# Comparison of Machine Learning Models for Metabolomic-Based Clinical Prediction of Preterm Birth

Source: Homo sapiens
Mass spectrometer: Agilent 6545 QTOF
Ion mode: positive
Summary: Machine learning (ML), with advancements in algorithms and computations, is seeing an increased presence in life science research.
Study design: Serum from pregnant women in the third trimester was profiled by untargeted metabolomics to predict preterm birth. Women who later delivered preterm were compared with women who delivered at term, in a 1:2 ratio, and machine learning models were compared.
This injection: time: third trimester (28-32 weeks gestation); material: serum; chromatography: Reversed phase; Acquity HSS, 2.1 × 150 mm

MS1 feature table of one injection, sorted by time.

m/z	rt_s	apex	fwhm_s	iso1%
457.140	214	6.2e2	2	-
291.133	214	5.6e2	8	-
106.027	214	5.4e2	5	-
299.079	215	3.6e3	2	11
226.015	215	1.7e3	4	-
193.045	215	9.7e2	4	-
479.122	215	8.6e2	2	-
299.146	215	8.2e2	6	-
582.297	215	8.0e2	3	-
240.159	215	6.6e2	4	-
56.964	215	6.0e2	5	-
260.010	215	5.5e2	3	-
237.004	215	5.3e2	6	-
131.036	215	2.9e3	4	-
151.032	215	2.5e3	4	-
96.520	215	2.1e3	4	-
448.240	215	1.4e3	7	23
215.022	215	9.9e2	4	-
97.991	215	8.9e2	5	-
321.061	215	8.7e2	3	-
126.593	215	7.2e2	4	-
273.156	215	6.0e2	3	-
198.112	215	5.4e2	7	-
140.107	215	5.2e2	3	-
261.064	215	2.5e3	4	13
210.043	215	1.9e3	4	-
180.063	215	1.1e3	4	-
56.049	215	1.0e3	4	-
285.119	215	9.1e2	3	-
126.039	215	8.4e2	3	-
432.208	216	3.0e3	5	19
200.127	216	2.4e3	4	-
103.590	216	1.9e3	4	-
148.112	216	1.6e3	4	-
543.286	216	1.5e3	4	32
165.138	216	1.3e3	3	-
195.149	216	1.3e3	3	-
410.226	216	1.1e3	5	-
347.136	216	5.6e2	3	-
245.099	216	2.8e3	6	11
545.292	216	2.8e3	6	24
418.225	216	1.9e3	11	19
158.117	216	1.8e3	5	-
235.063	216	5.1e2	6	-
617.313	216	1.6e3	6	27
345.150	216	6.7e2	8	-
263.079	217	8.5e2	9	-
154.084	217	8.5e2	3	-
109.041	217	5.8e2	5	-
303.140	217	1.5e3	4	-
168.100	217	6.8e2	6	-
275.135	217	6.2e2	11	-
132.102	217	1.0e3	4	-
216.123	217	8.8e2	3	-
174.091	217	5.7e2	3	-
478.250	218	2.1e3	5	27
194.079	218	5.3e2	7	-
515.281	218	7.7e2	3	-
653.360	218	6.7e2	3	-
189.123	218	2.6e3	3	-
556.308	218	7.2e2	5	-
467.175	218	6.7e2	4	-
228.133	218	5.2e2	3	-
437.224	219	6.9e2	3	-
304.138	219	5.4e2	5	-
413.214	219	1.6e3	4	-
369.200	219	7.7e2	4	-
162.102	219	6.0e2	4	-
185.104	220	1.3e3	5	31
379.192	220	1.2e3	3	-
151.123	220	5.9e2	4	-
208.133	220	1.6e3	4	-
96.080	220	7.1e2	3	-
198.044	220	3.8e3	3	-
76.523	220	7.3e2	3	-
133.065	220	7.0e2	3	-
153.578	220	6.9e2	2	-
125.535	220	6.8e2	3	-
311.127	220	6.5e2	3	-
117.549	221	2.1e3	3	-
97.537	221	6.3e2	3	-
239.136	221	6.2e2	4	-
239.070	221	5.1e2	3	-
155.154	221	9.4e2	6	-
232.154	221	7.2e2	3	-
171.099	221	7.1e2	5	-
256.154	221	1.6e3	3	-
219.084	221	9.9e2	3	-
255.170	222	2.0e3	3	-
158.096	222	1.1e3	4	-
283.165	222	1.1e3	2	-
197.128	222	7.4e2	3	-
344.156	222	6.0e2	4	-
184.097	222	1.7e3	3	-
282.132	222	5.1e2	8	-
300.200	223	7.4e2	3	-
161.065	223	7.4e2	4	-
115.075	223	6.3e2	4	-
167.077	223	8.5e2	3	-
137.559	223	7.1e2	4	-
242.100	223	6.3e2	4	-
259.114	223	2.6e3	3	14
209.137	223	9.6e2	3	-
112.076	223	6.5e2	4	-
134.542	223	6.3e2	2	-
297.130	223	5.3e2	11	-
151.059	224	9.8e2	3	-
216.606	224	8.8e2	2	-
131.551	224	8.6e2	3	-
122.545	224	7.9e2	5	-
107.967	224	7.2e2	12	-
91.054	224	6.4e2	5	-
266.069	224	6.0e2	4	-
188.564	224	5.7e2	2	-
102.032	224	2.2e3	4	-
130.030	224	2.2e3	4	-
206.088	224	2.0e3	3	22
136.046	224	1.6e3	5	-
242.033	224	1.4e3	4	-
99.080	224	1.3e3	3	-
300.147	224	1.3e3	2	40
142.555	224	1.1e3	3	-
81.520	224	1.0e3	18	-
109.517	224	9.1e2	4	-
365.126	224	8.1e2	3	-
317.090	224	6.2e2	3	-
151.077	224	6.2e2	3	-
281.174	224	5.9e2	2	-
201.073	224	5.6e2	5	-
90.976	224	5.6e2	18	-
110.536	224	2.2e3	4	-
320.120	224	1.3e3	3	-
169.086	224	1.1e3	4	-
114.055	224	1.1e3	5	-
249.070	224	1.0e3	3	-
187.096	224	7.2e2	7	-
192.072	224	6.8e2	3	-
200.089	224	6.5e2	3	-
90.022	224	6.4e2	3	-
276.129	224	5.5e2	2	-
273.130	224	5.2e2	8	-
240.120	225	8.3e2	5	-
127.041	225	7.7e2	4	-
105.070	225	5.9e2	3	-
653.361	225	8.8e2	5	37
171.065	225	5.5e2	5	-
193.094	225	2.9e3	4	-
252.132	225	7.4e2	3	-
249.156	226	3.5e3	3	16
173.080	226	1.3e3	4	-
206.117	226	5.5e2	4	-
245.099	226	2.2e3	4	11
330.177	226	1.2e3	3	-
235.056	226	5.9e2	3	-
129.101	227	1.2e3	3	-
140.107	227	1.0e3	3	-
233.126	227	2.3e3	3	-
319.135	227	2.1e3	3	-
359.166	227	7.4e2	3	-
343.030	227	2.7e3	3	-
283.164	227	8.8e2	5	-
257.045	227	7.6e2	4	-
167.106	227	6.2e2	11	-
155.106	228	2.4e3	3	-
239.088	228	1.9e3	7	-
190.083	228	1.3e3	3	-
269.137	228	6.5e2	8	-
229.068	228	6.2e2	3	-
432.208	228	5.3e2	4	-
267.120	229	2.9e3	6	-
125.107	229	2.4e3	3	-
448.240	229	8.7e2	9	-
556.308	229	8.1e2	8	-
617.313	229	6.9e2	8	-
144.102	229	3.8e3	3	9
464.235	229	1.1e3	3	57
224.091	229	5.6e2	5	-
315.147	229	1.4e3	3	47
156.102	229	5.8e2	2	-
178.083	230	2.3e3	4	-
271.114	230	1.5e3	11	-
472.217	230	6.2e2	4	-
229.104	230	3.3e3	4	-
102.091	230	1.5e3	4	-
167.068	230	1.0e3	3	-
139.075	230	9.6e2	5	-
483.256	230	1.9e3	15	-
111.080	230	1.3e3	6	-
248.128	230	7.6e2	4	-
112.533	230	5.8e2	4	-
290.158	231	2.4e3	3	17
97.065	231	8.7e2	6	-
239.138	231	6.0e2	7	-
243.083	231	1.3e3	7	-
238.105	231	8.7e2	4	-
269.127	231	2.6e3	3	28
188.070	231	1.3e3	4	-
229.141	231	5.8e2	3	-
152.107	231	5.6e2	4	-
294.132	232	2.5e3	4	-
